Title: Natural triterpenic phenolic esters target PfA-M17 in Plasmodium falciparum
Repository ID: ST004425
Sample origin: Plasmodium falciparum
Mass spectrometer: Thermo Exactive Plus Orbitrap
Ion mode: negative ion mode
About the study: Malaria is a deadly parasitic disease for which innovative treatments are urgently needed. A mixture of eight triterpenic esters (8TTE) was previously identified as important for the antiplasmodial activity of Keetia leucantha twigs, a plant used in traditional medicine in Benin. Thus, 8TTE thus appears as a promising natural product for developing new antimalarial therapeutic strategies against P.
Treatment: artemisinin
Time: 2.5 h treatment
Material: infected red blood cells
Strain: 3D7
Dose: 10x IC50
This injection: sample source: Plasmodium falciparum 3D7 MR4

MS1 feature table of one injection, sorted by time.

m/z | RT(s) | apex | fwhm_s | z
144.029 | 466 | 1.4e6 | 2 | 1
218.089 | 467 | 2.1e6 | 7 | -
164.011 | 467 | 1.9e6 | 5 | 1
226.011 | 467 | 5.2e5 | 5 | -
185.993 | 467 | 3.9e5 | 5 | -
126.019 | 468 | 1.1e6 | 5 | 1
116.972 | 469 | 1.3e6 | 6 | -
216.092 | 470 | 3.0e6 | 34 | -
268.982 | 470 | 9.1e5 | 8 | 1
206.982 | 470 | 4.6e5 | 8 | -
343.018 | 470 | 4.3e5 | 6 | 1
218.089 | 471 | 2.0e6 | 33 | -
172.009 | 471 | 7.9e5 | 8 | -
228.964 | 471 | 7.2e5 | 8 | -
250.157 | 471 | 5.7e5 | 35 | 1
159.102 | 471 | 4.3e5 | 81 | -
253.008 | 471 | 4.0e5 | 8 | -
116.972 | 472 | 1.7e6 | 5 | -
211.073 | 472 | 1.5e6 | 10 | -
284.154 | 474 | 9.0e5 | 45 | 1
217.047 | 475 | 3.9e5 | 55 | -
287.051 | 475 | 4.9e5 | 6 | 1
154.927 | 477 | 2.7e6 | 41 | -
116.972 | 477 | 2.3e6 | 5 | 1
178.972 | 477 | 2.0e6 | 67 | -
92.928 | 477 | 1.7e6 | 13 | -
94.925 | 477 | 1.1e6 | 18 | -
156.924 | 477 | 8.5e5 | 41 | -
252.172 | 477 | 7.4e5 | 41 | 1
197.039 | 477 | 6.4e5 | 71 | -
116.928 | 477 | 5.9e5 | 71 | -
216.927 | 477 | 4.4e5 | 22 | -
272.154 | 477 | 4.3e5 | 46 | 1
265.168 | 478 | 8.3e5 | 51 | -
194.058 | 478 | 3.9e5 | 55 | -
147.029 | 478 | 6.2e5 | 5 | -
89.024 | 480 | 2.6e6 | 9 | -
217.002 | 480 | 1.8e6 | 38 | -
267.064 | 480 | 3.9e5 | 14 | -
116.972 | 481 | 2.3e6 | 14 | -
321.230 | 481 | 9.6e5 | 40 | -
195.042 | 483 | 1.9e6 | 71 | -
334.032 | 483 | 1.3e6 | 7 | 1
211.000 | 483 | 5.5e5 | 7 | 1
246.977 | 484 | 3.8e5 | 8 | -
110.985 | 484 | 1.3e6 | 2 | -
92.928 | 485 | 1.6e6 | 17 | -
218.139 | 486 | 1.3e6 | 12 | -
168.943 | 487 | 6.1e5 | 7 | -
192.987 | 487 | 4.0e5 | 7 | -
110.985 | 488 | 2.3e6 | 6 | -
89.024 | 488 | 2.2e6 | 2 | -
229.011 | 488 | 3.1e6 | 18 | -
247.092 | 488 | 1.9e6 | 6 | 1
265.049 | 490 | 5.4e5 | 6 | 1
116.972 | 493 | 2.1e6 | 2 | -
94.925 | 494 | 1.1e6 | 21 | -
213.070 | 494 | 7.8e5 | 68 | -
196.091 | 495 | 6.4e5 | 61 | -
103.040 | 497 | 4.1e6 | 2 | -
217.082 | 497 | 4.9e5 | 7 | 1
325.114 | 498 | 1.0e6 | 10 | 1
114.895 | 499 | 9.0e5 | 6 | -
116.893 | 500 | 8.1e5 | 5 | -
162.995 | 501 | 4.4e5 | 47 | -
211.073 | 501 | 2.4e6 | 60 | 1
203.082 | 501 | 1.8e6 | 6 | 1
194.094 | 501 | 1.7e6 | 61 | -
160.061 | 504 | 3.8e5 | 6 | -
92.928 | 504 | 1.0e6 | 15 | -
404.052 | 504 | 4.2e5 | 7 | 1
89.024 | 505 | 2.0e6 | 2 | -
328.057 | 505 | 1.9e6 | 6 | 1
160.998 | 509 | 1.3e6 | 50 | -
171.027 | 514 | 9.5e5 | 45 | 1
89.024 | 515 | 2.1e6 | 25 | -
217.002 | 515 | 2.1e6 | 34 | -
127.001 | 515 | 1.6e6 | 48 | -
259.021 | 520 | 1.8e6 | 12 | 1
116.972 | 520 | 1.7e6 | 8 | -
156.990 | 520 | 1.1e6 | 66 | -
142.019 | 522 | 1.1e6 | 65 | -
235.118 | 522 | 7.9e5 | 39 | -
289.032 | 522 | 7.9e5 | 21 | 1
201.025 | 525 | 9.9e5 | 69 | 1
155.001 | 526 | 1.2e6 | 43 | -
216.159 | 527 | 5.6e5 | 48 | -
305.022 | 527 | 4.8e5 | 34 | -
198.051 | 527 | 4.2e5 | 6 | -
223.019 | 527 | 3.8e6 | 47 | -
185.042 | 527 | 3.0e6 | 40 | -
158.081 | 527 | 4.5e5 | 42 | 1
219.086 | 528 | 2.4e6 | 38 | -
116.972 | 528 | 1.4e6 | 9 | -
99.006 | 528 | 8.7e5 | 30 | -
130.050 | 528 | 6.8e5 | 7 | 1
217.107 | 531 | 8.7e5 | 36 | 1
121.031 | 531 | 4.9e5 | 68 | -
159.065 | 532 | 1.1e6 | 37 | -
155.032 | 532 | 6.5e5 | 15 | -
113.022 | 533 | 4.2e5 | 27 | -
158.118 | 533 | 2.7e6 | 26 | -
169.047 | 533 | 1.1e6 | 32 | -
230.175 | 533 | 4.6e5 | 35 | 1
200.165 | 534 | 2.1e6 | 18 | 1
181.009 | 534 | 9.9e5 | 30 | 1
214.180 | 534 | 2.0e6 | 17 | 1
184.001 | 535 | 1.9e6 | 20 | 1
143.991 | 536 | 1.9e6 | 2 | -
146.965 | 536 | 2.3e6 | 2 | -
119.946 | 537 | 6.5e5 | 5 | -
181.946 | 537 | 4.1e5 | 13 | -
143.991 | 538 | 3.0e6 | 7 | 1
97.965 | 538 | 7.7e5 | 11 | -
225.993 | 538 | 3.8e5 | 11 | -
159.964 | 540 | 5.2e5 | 9 | -
155.009 | 542 | 6.1e5 | 4 | 1
188.017 | 545 | 1.3e6 | 12 | 1
158.118 | 548 | 3.4e6 | 4 | -
249.054 | 549 | 1.6e6 | 7 | 1
223.019 | 549 | 3.2e6 | 20 | -
185.042 | 549 | 2.9e6 | 23 | 1
96.969 | 549 | 2.8e6 | 8 | -
89.024 | 549 | 1.3e6 | 8 | -
127.001 | 549 | 1.2e6 | 9 | -
181.009 | 549 | 1.2e6 | 18 | 1
159.065 | 549 | 1.1e6 | 27 | 1
155.001 | 549 | 1.1e6 | 10 | -
100.040 | 549 | 1.1e6 | 8 | -
194.094 | 549 | 9.8e5 | 21 | -
195.042 | 549 | 8.0e5 | 18 | 1
211.073 | 549 | 7.9e5 | 20 | 1
116.972 | 549 | 7.5e5 | 17 | -
160.998 | 549 | 4.9e5 | 17 | -
305.022 | 549 | 3.9e5 | 18 | -
178.972 | 550 | 1.3e6 | 18 | 1
171.027 | 550 | 6.2e5 | 21 | -
219.086 | 552 | 2.5e6 | 22 | -
89.024 | 552 | 1.3e6 | 3 | -
96.969 | 552 | 2.3e6 | 2 | -
99.006 | 552 | 9.6e5 | 21 | -
217.107 | 552 | 8.7e5 | 79 | -
155.032 | 553 | 7.4e5 | 21 | 1
89.024 | 556 | 1.3e6 | 14 | -
100.040 | 556 | 1.1e6 | 11 | -
218.139 | 557 | 4.2e6 | 40 | -
127.001 | 557 | 1.2e6 | 11 | -
87.008 | 557 | 1.4e6 | 8 | -
96.969 | 558 | 2.2e6 | 3 | -
87.008 | 561 | 2.6e6 | 7 | 1
169.011 | 561 | 1.0e6 | 8 | 1
113.022 | 561 | 5.5e5 | 21 | -
100.040 | 564 | 1.2e6 | 3 | -
115.039 | 565 | 1.2e6 | 7 | 1
215.184 | 567 | 1.4e6 | 3 | -
662.601 | 567 | 8.6e5 | 10 | -
540.051 | 568 | 4.2e5 | 10 | 1
100.040 | 569 | 1.3e6 | 5 | -
259.021 | 576 | 6.6e5 | 14 | 1
230.175 | 577 | 1.1e6 | 33 | -
217.002 | 579 | 1.4e6 | 13 | -
158.118 | 586 | 3.9e6 | 3 | -
173.002 | 589 | 3.9e5 | 7 | -
158.118 | 590 | 4.1e6 | 8 | -
218.139 | 590 | 2.9e6 | 7 | -
217.002 | 590 | 1.4e6 | 7 | -
230.175 | 590 | 1.2e6 | 10 | -
214.175 | 593 | 4.7e5 | 12 | -
218.138 | 594 | 2.9e6 | 6 | -
223.019 | 594 | 2.2e6 | 6 | -
161.045 | 594 | 6.2e5 | 7 | 1
168.990 | 596 | 1.2e6 | 17 | 1
223.019 | 600 | 2.0e6 | 6 | -
217.002 | 600 | 1.5e6 | 10 | -
217.002 | 603 | 1.4e6 | 2 | -
230.175 | 603 | 1.2e6 | 12 | -
158.118 | 604 | 3.8e6 | 10 | -
223.019 | 605 | 2.0e6 | 8 | -
218.138 | 606 | 2.6e6 | 8 | -
217.002 | 606 | 1.5e6 | 4 | -
127.040 | 608 | 4.2e5 | 8 | -
145.050 | 609 | 2.4e6 | 8 | 1
227.053 | 610 | 4.5e5 | 7 | -
200.165 | 610 | 3.0e6 | 66 | -
230.175 | 610 | 1.4e6 | 8 | -
218.138 | 613 | 2.5e6 | 6 | -
223.019 | 613 | 2.3e6 | 5 | -
217.002 | 613 | 1.6e6 | 8 | -
214.176 | 613 | 4.2e5 | 8 | -
230.175 | 615 | 1.6e6 | 5 | -
181.009 | 616 | 8.7e5 | 140 | -
200.165 | 617 | 3.5e6 | 7 | -
223.019 | 617 | 2.2e6 | 7 | -
158.118 | 617 | 3.7e6 | 21 | -
230.175 | 617 | 1.6e6 | 7 | -
276.198 | 624 | 3.3e6 | 47 | -
223.019 | 624 | 2.1e6 | 4 | -
230.175 | 624 | 1.5e6 | 4 | -
245.113 | 629 | 5.4e5 | 7 | 1
223.019 | 629 | 2.2e6 | 4 | -
230.175 | 629 | 1.6e6 | 4 | -
298.162 | 630 | 5.4e5 | 104 | -
200.165 | 632 | 3.8e6 | 24 | -
217.002 | 632 | 1.8e6 | 22 | -
230.175 | 632 | 1.7e6 | 6 | -
282.167 | 632 | 4.7e5 | 108 | -
214.176 | 636 | 6.6e5 | 9 | -
158.118 | 637 | 3.3e6 | 13 | -
230.175 | 639 | 1.7e6 | 8 | -
214.185 | 641 | 5.9e5 | 5 | 1
143.034 | 642 | 5.2e5 | 7 | 1
217.107 | 643 | 1.0e6 | 21 | -
200.165 | 644 | 3.5e6 | 4 | -
214.177 | 646 | 1.1e6 | 3 | -
214.175 | 649 | 6.5e5 | 24 | -
350.101 | 651 | 4.1e5 | 6 | 1
451.350 | 651 | 3.7e5 | 58 | -
223.019 | 651 | 2.2e6 | 5 | -
274.201 | 651 | 1.1e6 | 98 | -
275.201 | 651 | 1.1e6 | 76 | -
242.175 | 651 | 9.2e5 | 76 | 1
429.368 | 651 | 7.3e5 | 53 | 1
323.027 | 652 | 3.6e6 | 6 | 1
158.118 | 652 | 3.3e6 | 26 | -
123.021 | 652 | 4.9e5 | 64 | -
173.081 | 655 | 1.7e6 | 12 | -
313.079 | 655 | 7.5e5 | 9 | 1
310.168 | 658 | 1.0e6 | 96 | -
200.165 | 658 | 2.7e6 | 11 | -
217.002 | 658 | 2.0e6 | 30 | -
201.025 | 658 | 1.0e6 | 159 | -
390.285 | 658 | 1.0e6 | 61 | 1
277.201 | 658 | 6.5e5 | 66 | 1
378.186 | 658 | 4.1e5 | 103 | 1
260.113 | 659 | 5.4e5 | 57 | -
223.019 | 660 | 2.3e6 | 23 | -
387.285 | 664 | 6.6e5 | 61 | -
218.138 | 665 | 3.6e6 | 29 | -
373.306 | 667 | 8.7e5 | 88 | 1
388.269 | 672 | 1.4e6 | 45 | 1
214.176 | 672 | 5.3e5 | 8 | -
214.186 | 672 | 3.9e5 | 12 | -
369.020 | 674 | 5.3e5 | 6 | 1
362.049 | 675 | 1.0e6 | 6 | 1
195.032 | 676 | 4.4e5 | 6 | -
213.037 | 677 | 4.2e5 | 44 | -
234.105 | 678 | 2.2e6 | 16 | -
158.118 | 681 | 3.5e6 | 3 | -
233.121 | 681 | 4.5e5 | 54 | -
223.019 | 682 | 2.0e6 | 8 | -
199.058 | 684 | 3.9e5 | 14 | -
209.058 | 685 | 2.1e6 | 24 | -
117.055 | 685 | 1.1e6 | 10 | 1
234.105 | 686 | 2.7e6 | 8 | -
169.047 | 686 | 2.4e6 | 20 | -
216.159 | 686 | 1.7e6 | 52 | -
232.118 | 689 | 4.1e6 | 53 | -
234.105 | 689 | 2.9e6 | 4 | -
223.019 | 689 | 2.0e6 | 26 | -
217.002 | 689 | 1.3e6 | 23 | -
228.196 | 689 | 1.2e6 | 45 | -
262.128 | 689 | 1.2e6 | 60 | -
173.100 | 689 | 4.9e5 | 23 | -
202.108 | 690 | 5.6e5 | 65 | 1
234.105 | 693 | 2.9e6 | 3 | 1
209.058 | 693 | 2.3e6 | 7 | 1
208.074 | 693 | 5.1e5 | 52 | 1
219.086 | 693 | 1.9e6 | 71 | -
277.128 | 693 | 6.1e5 | 65 | -
158.024 | 700 | 1.9e6 | 8 | -
339.038 | 701 | 1.8e6 | 9 | -
237.090 | 701 | 4.5e5 | 10 | -
200.165 | 703 | 3.7e6 | 17 | -
159.065 | 704 | 2.7e6 | 7 | 1
241.068 | 704 | 4.2e5 | 6 | 1
129.055 | 706 | 2.9e6 | 7 | 1
211.058 | 706 | 4.3e5 | 7 | -
218.102 | 707 | 9.1e5 | 7 | 1
389.301 | 707 | 4.5e5 | 38 | -
122.024 | 710 | 4.2e5 | 5 | -
114.092 | 713 | 1.1e6 | 46 | -
160.935 | 713 | 4.3e5 | 13 | -
116.928 | 714 | 2.1e6 | 16 | -
130.944 | 714 | 1.8e6 | 9 | -
346.054 | 714 | 3.1e6 | 6 | 1
172.900 | 714 | 1.9e6 | 3 | -
174.898 | 714 | 1.9e6 | 3 | -
352.157 | 714 | 6.0e5 | 9 | 1
174.898 | 716 | 2.5e6 | 3 | -
172.900 | 716 | 2.5e6 | 3 | -
230.175 | 719 | 2.3e6 | 97 | -
261.133 | 720 | 4.1e6 | 25 | 1
251.050 | 721 | 1.4e6 | 52 | 1
245.033 | 722 | 4.3e5 | 32 | -
141.053 | 722 | 3.7e5 | 27 | -
173.129 | 724 | 7.9e5 | 148 | -
171.065 | 724 | 5.7e5 | 17 | 1
209.040 | 724 | 5.2e5 | 25 | -
279.081 | 724 | 7.8e5 | 48 | -
181.071 | 724 | 5.5e5 | 211 | -
185.021 | 724 | 4.4e5 | 54 | -
488.234 | 726 | 6.7e5 | 6 | 1
246.133 | 727 | 3.9e5 | 114 | -
174.113 | 728 | 9.4e5 | 137 | -
343.040 | 728 | 5.2e5 | 5 | -
294.254 | 730 | 9.8e5 | 10 | -
276.217 | 731 | 7.2e5 | 19 | 1
141.055 | 731 | 1.0e6 | 18 | 1
234.133 | 732 | 2.1e6 | 66 | 1
219.142 | 732 | 8.7e5 | 41 | -
121.029 | 732 | 7.9e5 | 6 | 1
246.170 | 732 | 3.7e6 | 36 | 1
262.165 | 732 | 1.2e6 | 54 | -
259.021 | 733 | 7.9e5 | 6 | 1
159.121 | 733 | 4.7e5 | 242 | -
185.006 | 736 | 1.2e6 | 5 | 1
213.037 | 736 | 1.1e6 | 6 | 1
207.014 | 736 | 5.7e5 | 4 | -
124.985 | 736 | 4.9e5 | 5 | -
228.996 | 736 | 4.9e5 | 4 | -
248.032 | 738 | 9.8e5 | 5 | 1
117.019 | 740 | 1.8e6 | 2 | -
152.071 | 740 | 5.3e5 | 5 | 1
330.227 | 740 | 4.1e5 | 8 | 1
200.165 | 741 | 3.8e6 | 26 | -
289.212 | 741 | 2.6e6 | 73 | 1
229.191 | 741 | 2.2e6 | 55 | 1
114.092 | 741 | 1.1e6 | 30 | -
200.165 | 743 | 3.6e6 | 4 | -
199.021 | 743 | 1.3e6 | 5 | 1
227.053 | 743 | 5.7e5 | 6 | 1
215.183 | 746 | 2.0e6 | 2 | -
200.165 | 747 | 3.8e6 | 23 | -
115.003 | 747 | 4.0e5 | 8 | -
235.117 | 748 | 1.1e6 | 233 | -
343.259 | 748 | 5.6e5 | 9 | -
247.117 | 750 | 4.5e5 | 57 | -
317.243 | 750 | 7.2e5 | 49 | -
149.062 | 751 | 6.7e5 | 48 | -
161.081 | 751 | 5.0e5 | 24 | 1
198.082 | 751 | 4.8e5 | 47 | 1
212.128 | 752 | 8.8e5 | 7 | 1
345.274 | 752 | 4.8e5 | 155 | -
263.149 | 753 | 1.2e6 | 57 | 1
245.138 | 755 | 8.0e5 | 35 | -
217.107 | 756 | 1.4e6 | 179 | -
191.096 | 760 | 5.4e5 | 5 | -
138.055 | 760 | 2.6e6 | 2 | -
230.175 | 761 | 3.0e6 | 52 | -
191.088 | 761 | 7.0e5 | 8 | 1
332.206 | 761 | 4.7e5 | 74 | 1
138.055 | 762 | 3.2e6 | 4 | 1
182.045 | 762 | 1.6e6 | 6 | 1
123.032 | 762 | 6.7e5 | 6 | -
191.095 | 762 | 6.4e5 | 9 | -
191.087 | 762 | 6.1e5 | 4 | 1
247.129 | 762 | 4.5e5 | 38 | -
247.056 | 763 | 1.4e6 | 6 | 1
304.077 | 763 | 3.9e5 | 8 | -
244.191 | 764 | 3.6e6 | 30 | 1
275.087 | 767 | 1.1e6 | 6 | 1
152.071 | 767 | 5.1e5 | 6 | -
261.072 | 767 | 7.3e5 | 13 | 1
285.217 | 767 | 6.1e5 | 9 | 1
186.113 | 767 | 5.0e5 | 86 | -
171.065 | 767 | 4.7e5 | 18 | -
300.217 | 768 | 5.3e5 | 18 | 1
345.238 | 768 | 4.1e5 | 9 | 1
273.094 | 768 | 3.7e5 | 18 | -
303.191 | 769 | 5.3e5 | 7 | 1
240.159 | 770 | 1.0e6 | 7 | 1
344.243 | 770 | 7.2e5 | 10 | 1
284.222 | 770 | 4.1e5 | 16 | 1
214.108 | 770 | 4.0e5 | 35 | -
218.139 | 774 | 3.8e6 | 3 | -
247.056 | 774 | 7.2e5 | 6 | 1
258.206 | 775 | 4.0e6 | 27 | -
131.034 | 775 | 2.1e6 | 14 | 1
202.108 | 776 | 2.5e6 | 11 | -
150.092 | 776 | 4.2e5 | 6 | 1
141.055 | 776 | 1.5e6 | 14 | 1
280.131 | 776 | 7.0e5 | 47 | -
259.209 | 776 | 6.3e5 | 26 | -
132.030 | 777 | 2.3e6 | 2 | -
218.139 | 778 | 3.6e6 | 9 | -
115.040 | 779 | 6.1e5 | 23 | -
257.038 | 779 | 8.0e5 | 6 | 1
270.170 | 779 | 7.7e5 | 413 | -
197.017 | 779 | 4.0e5 | 8 | -
351.078 | 780 | 1.3e6 | 5 | 1
373.060 | 780 | 7.2e5 | 5 | 1
202.108 | 781 | 2.7e6 | 5 | -
145.086 | 781 | 1.8e6 | 5 | -
290.160 | 782 | 5.5e5 | 144 | -
245.157 | 783 | 6.7e5 | 49 | -
262.128 | 783 | 1.3e6 | 24 | -
157.050 | 783 | 1.1e6 | 15 | -
147.066 | 783 | 9.1e5 | 20 | 1
161.045 | 783 | 8.8e5 | 7 | 1
304.175 | 784 | 2.1e6 | 68 | 1
